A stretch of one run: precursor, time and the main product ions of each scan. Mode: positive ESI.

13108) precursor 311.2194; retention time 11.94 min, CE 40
dominant, 40-100%: m/z 208.8832,226.8937,264.8729,311.2189
intermediate, 10-40%: m/z 84.9603,180.8882,190.8725,197.8912,236.8785,254.8890,282.8832
minor, 0-10%: m/z 162.8777,172.8616,179.8806,232.9282,246.8625,265.8745,278.8876,297.0510

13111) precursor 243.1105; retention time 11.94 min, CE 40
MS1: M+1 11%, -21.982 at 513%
dominant, 40-100%: m/z 243.1105
intermediate, 10-40%: m/z 84.9602,196.9723,216.0889
minor, 0-10%: m/z 51.9409,56.9655,88.9529,136.9909,150.8953,164.9456,166.9591,178.9634,182.9554,182.9971,196.9187,197.0130,200.9876,201.0062,210.9516,210.9904,214.9141,214.9588,214.9826,215.0220,220.8841,228.9600,229.0008,229.0743

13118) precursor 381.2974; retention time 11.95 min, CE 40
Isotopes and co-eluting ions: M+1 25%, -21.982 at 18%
dominant, 40-100%: m/z 381.2986
intermediate, 10-40%: m/z 84.9603,158.9279,162.9205,214.0287,232.9283,236.9212,250.9379,254.9318,354.2113
minor, 0-10%: m/z 56.9656,88.9530,174.9003,176.9388,180.9321,186.9233,190.9170,192.9109,204.9338,208.9268,214.0029,214.9188,218.9114,292.8376,300.9683,310.8472,320.8306,366.8742

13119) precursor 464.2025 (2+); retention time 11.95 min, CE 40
dominant, 40-100%: m/z 86.0969,158.9277,188.9179,206.9289,214.6810,232.9277,310.9159,425.1527,443.1646,502.3317
intermediate, 10-40%: m/z 67.0549,81.0705,84.9602,95.0861,160.9239,163.0155,214.6547,214.9174,236.9157,250.9386,313.2038,328.9256,336.8870,369.9888,440.7361,464.2012,504.3438,575.5016

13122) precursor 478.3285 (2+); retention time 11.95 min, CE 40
dominant, 40-100%: m/z 86.0969,456.2165,478.3326
intermediate, 10-40%: m/z 124.9998,163.0155,214.3655,232.9283
minor, 0-10%: m/z 71.0735,71.0861,81.0703,84.9599,95.0858,158.9278,181.0263,184.0731,186.9228,214.9179,236.9209,250.9383,300.0841,300.9546,309.0884,319.1939,337.2042,350.1676,366.8780,384.8877,419.2556

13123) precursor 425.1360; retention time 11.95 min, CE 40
dominant, 40-100%: m/z 84.9601,158.9278,232.9281,250.9387,425.1361
intermediate, 10-40%: m/z 90.9772,176.9384,186.9228,204.9339,214.9176,300.9443,378.8586
minor, 0-10%: m/z 83.0858,86.0963,220.9348,222.9442,233.9334,246.9449,264.8444,264.9553,280.8406,280.8722,288.9218,300.9855,319.1964,337.2060,382.8363,396.8547

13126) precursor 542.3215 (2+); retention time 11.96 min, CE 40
dominant, 40-100%: m/z 104.1073,232.9281,483.2487,542.3216
intermediate, 10-40%: m/z 84.9600,86.0968,146.9819,158.9281,186.9236,214.6404,214.6667,214.9182,250.9387,300.9678,474.8326,492.8439
minor, 0-10%: m/z 81.0703,95.0856,176.9393,204.9333,246.9448,282.9057,337.2713,362.8851,380.8988,412.8611,439.2211,520.9877

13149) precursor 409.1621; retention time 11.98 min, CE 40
dominant, 40-100%: m/z 84.9602,158.9277,232.9282,250.9387,362.8858,409.1617
intermediate, 10-40%: m/z 176.9385,186.9229,204.9335,214.9177,319.1943,337.2044,380.8961
minor, 0-10%: m/z 56.9655,174.9004,246.9435,248.9000,317.1796,344.8748,376.9000

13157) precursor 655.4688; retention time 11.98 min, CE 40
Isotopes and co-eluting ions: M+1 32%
dominant, 40-100%: m/z 300.9521
intermediate, 10-40%: m/z 71.0201,101.1379,243.0461

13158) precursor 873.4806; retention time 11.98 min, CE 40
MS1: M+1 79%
dominant, 40-100%: m/z 136.9312,154.9421,300.9684,319.1959,873.4756
intermediate, 10-40%: m/z 172.9525,193.1668,298.9870,316.9953,458.2253,649.7327

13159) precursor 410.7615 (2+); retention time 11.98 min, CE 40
dominant, 40-100%: m/z 86.0970,215.1062,232.9281,319.1943,337.2043,502.3286
intermediate, 10-40%: m/z 69.0704,81.0703,84.9602,95.0859,97.0652,109.0652,124.9999,151.0753,158.9281,163.0160,186.9233,214.9184,250.9392,280.8405,320.1993,338.2083,339.2192,378.8561,382.8336,503.3313
minor, 0-10%: m/z 364.8846,504.3423

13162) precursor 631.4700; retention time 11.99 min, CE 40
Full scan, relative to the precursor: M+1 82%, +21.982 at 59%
dominant, 40-100%: m/z 217.8808,300.9684
intermediate, 10-40%: m/z 62.0256,128.0730,631.4794

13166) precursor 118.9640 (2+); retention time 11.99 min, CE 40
dominant, 40-100%: m/z 56.9429,102.9479,104.9636,213.8268
intermediate, 10-40%: m/z 68.9827,72.9375,74.9534,86.9533,86.9643,88.9691,90.9482,122.9739
minor, 0-10%: m/z 62.4300,84.9603,86.9931,93.3075,105.0033,106.9870,134.7447,213.8893

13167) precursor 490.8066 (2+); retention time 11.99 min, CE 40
dominant, 40-100%: m/z 214.9175,232.9281,250.9389,362.8855
intermediate, 10-40%: m/z 84.9602,158.9278,186.9230,204.9333,214.5084,319.1940,350.1664,380.8957
minor, 0-10%: m/z 95.0860,110.9758,170.9970,176.9392,214.4834,246.9445,300.9686,337.2058,344.8751,350.6674,394.9132,468.2160

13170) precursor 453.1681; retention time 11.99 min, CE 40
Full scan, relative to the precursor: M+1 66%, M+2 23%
dominant, 40-100%: m/z 453.1665
intermediate, 10-40%: m/z 84.9602,158.9282,232.9279
minor, 0-10%: m/z 165.9311,206.9281,210.9222,250.9391,288.7528,300.9699

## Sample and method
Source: Triticum aestivum
Acquired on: Thermo Q Exactive HF-X Orbitrap
Extract: 80% methanol
Method: positive polarity, C18
Strain: Zhengmai 7698
Material: grain
Run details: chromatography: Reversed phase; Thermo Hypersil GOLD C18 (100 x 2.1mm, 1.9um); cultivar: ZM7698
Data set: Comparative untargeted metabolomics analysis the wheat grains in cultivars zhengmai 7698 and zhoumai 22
